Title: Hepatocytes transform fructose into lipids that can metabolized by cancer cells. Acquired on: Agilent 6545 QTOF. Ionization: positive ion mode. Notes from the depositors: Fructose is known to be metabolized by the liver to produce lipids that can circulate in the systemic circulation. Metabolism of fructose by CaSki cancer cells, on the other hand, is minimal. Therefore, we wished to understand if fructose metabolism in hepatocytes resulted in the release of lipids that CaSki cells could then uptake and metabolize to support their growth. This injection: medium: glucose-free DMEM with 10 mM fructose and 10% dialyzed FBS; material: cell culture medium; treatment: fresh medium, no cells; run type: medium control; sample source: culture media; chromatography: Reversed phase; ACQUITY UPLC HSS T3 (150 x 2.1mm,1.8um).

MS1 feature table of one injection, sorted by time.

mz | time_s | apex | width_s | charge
463.2 | 145 | 3.8e2 | 5 | -
543.4 | 148 | 2.8e2 | 4 | -
431.2 | 148 | 3.8e2 | 7 | -
588.8 | 150 | 3.0e2 | 11 | -
369.2 | 150 | 4.8e2 | 8 | -
249.1 | 150 | 3.6e2 | 6 | -
455.4 | 150 | 2.7e2 | 3 | -
390.9 | 153 | 3.2e2 | 7 | -
393.8 | 154 | 4.1e2 | 6 | -
323.1 | 154 | 3.6e2 | 4 | -
251.2 | 156 | 5.4e2 | 5 | -
297.2 | 156 | 4.8e2 | 15 | -
251.1 | 156 | 3.9e2 | 5 | -
880.8 | 156 | 3.8e2 | 3 | -
334.3 | 157 | 5.3e2 | 8 | -
1452.7 | 157 | 3.8e2 | 9 | -
760.5 | 157 | 3.7e2 | 5 | -
242.9 | 157 | 4.3e2 | 23 | -
502.4 | 157 | 3.4e2 | 7 | -
488.4 | 158 | 3.7e2 | 7 | -
764.8 | 158 | 2.8e2 | 8 | -
295.2 | 159 | 4.8e2 | 10 | -
290.3 | 162 | 5.2e2 | 10 | -
214.9 | 162 | 3.4e2 | 5 | -
600.4 | 164 | 4.7e2 | 8 | -
289.3 | 164 | 4.6e2 | 3 | -
674.5 | 165 | 4.6e2 | 12 | -
256.3 | 166 | 2.8e2 | 3 | -
880.8 | 167 | 3.3e2 | 16 | -
390.9 | 167 | 3.6e2 | 7 | -
313.1 | 168 | 4.7e2 | 3 | -
566.8 | 169 | 3.2e2 | 4 | -
764.8 | 169 | 2.9e2 | 5 | -
470.3 | 169 | 4.1e2 | 6 | -
410.2 | 170 | 3.8e2 | 3 | -
804.5 | 171 | 3.5e2 | 31 | -
1342.7 | 171 | 2.7e2 | 3 | -
251.1 | 172 | 5.2e2 | 7 | -
412.9 | 172 | 3.9e2 | 36 | -
1342.7 | 173 | 2.2e2 | 4 | -
302.3 | 175 | 4.6e2 | 7 | -
277.2 | 175 | 3.5e2 | 5 | -
1672.6 | 175 | 2.7e2 | 3 | -
522.2 | 176 | 5.3e2 | 8 | -
760.5 | 177 | 3.5e2 | 16 | -
588.8 | 177 | 3.1e2 | 11 | -
606.3 | 178 | 4.3e2 | 7 | -
631.4 | 179 | 3.6e2 | 6 | -
565.4 | 180 | 4.7e2 | 14 | -
587.9 | 180 | 2.8e2 | 8 | -
892.5 | 181 | 3.2e2 | 6 | -
214.9 | 181 | 4.5e2 | 14 | -
277.2 | 181 | 3.8e2 | 13 | -
609.4 | 182 | 3.4e2 | 6 | -
565.9 | 182 | 3.0e2 | 12 | -
488.4 | 184 | 4.1e2 | 10 | -
200.2 | 185 | 5.4e2 | 3 | -
258.3 | 185 | 3.4e2 | 8 | -
732.5 | 185 | 4.0e2 | 7 | -
543.8 | 185 | 4.0e2 | 8 | -
1342.7 | 185 | 2.9e2 | 6 | -
516.4 | 186 | 4.1e2 | 16 | -
219.2 | 186 | 3.7e2 | 3 | -
990.7 | 187 | 3.0e2 | 7 | -
500.3 | 187 | 2.6e2 | 3 | -
804.5 | 188 | 3.4e2 | 4 | -
1024.6 | 188 | 3.0e2 | 4 | -
640.4 | 190 | 3.8e2 | 5 | -
1276.7 | 190 | 5.4e2 | 115 | -
528.4 | 191 | 2.9e2 | 6 | -
936.6 | 191 | 5.4e2 | 17 | 1
499.3 | 191 | 4.5e2 | 11 | -
1452.7 | 191 | 2.8e2 | 6 | -
980.6 | 192 | 4.0e2 | 12 | -
390.9 | 193 | 4.4e2 | 36 | -
331.2 | 193 | 3.1e2 | 3 | -
295.2 | 193 | 3.9e2 | 8 | -
477.3 | 194 | 3.8e2 | 9 | -
214.9 | 194 | 3.5e2 | 5 | -
493.4 | 195 | 2.9e2 | 5 | -
206.2 | 200 | 4.6e2 | 6 | -
1452.7 | 201 | 2.9e2 | 6 | -
1254.7 | 201 | 2.8e2 | 6 | -
287.3 | 202 | 3.6e2 | 7 | -
412.9 | 202 | 3.5e2 | 14 | -
836.6 | 202 | 2.7e2 | 3 | -
214.9 | 203 | 3.3e2 | 3 | -
258.3 | 204 | 4.5e2 | 8 | -
814.8 | 207 | 2.3e2 | 4 | -
588.8 | 211 | 3.4e2 | 6 | -
214.9 | 213 | 3.8e2 | 4 | -
673.4 | 214 | 2.9e2 | 3 | -
704.5 | 214 | 5.1e2 | 13 | -
528.4 | 216 | 2.9e2 | 3 | -
628.4 | 216 | 4.6e2 | 13 | -
283.2 | 216 | 3.1e2 | 4 | -
494.3 | 217 | 3.8e2 | 11 | -
412.9 | 218 | 2.8e2 | 3 | -
390.9 | 220 | 3.3e2 | 7 | -
530.4 | 221 | 3.7e2 | 8 | -
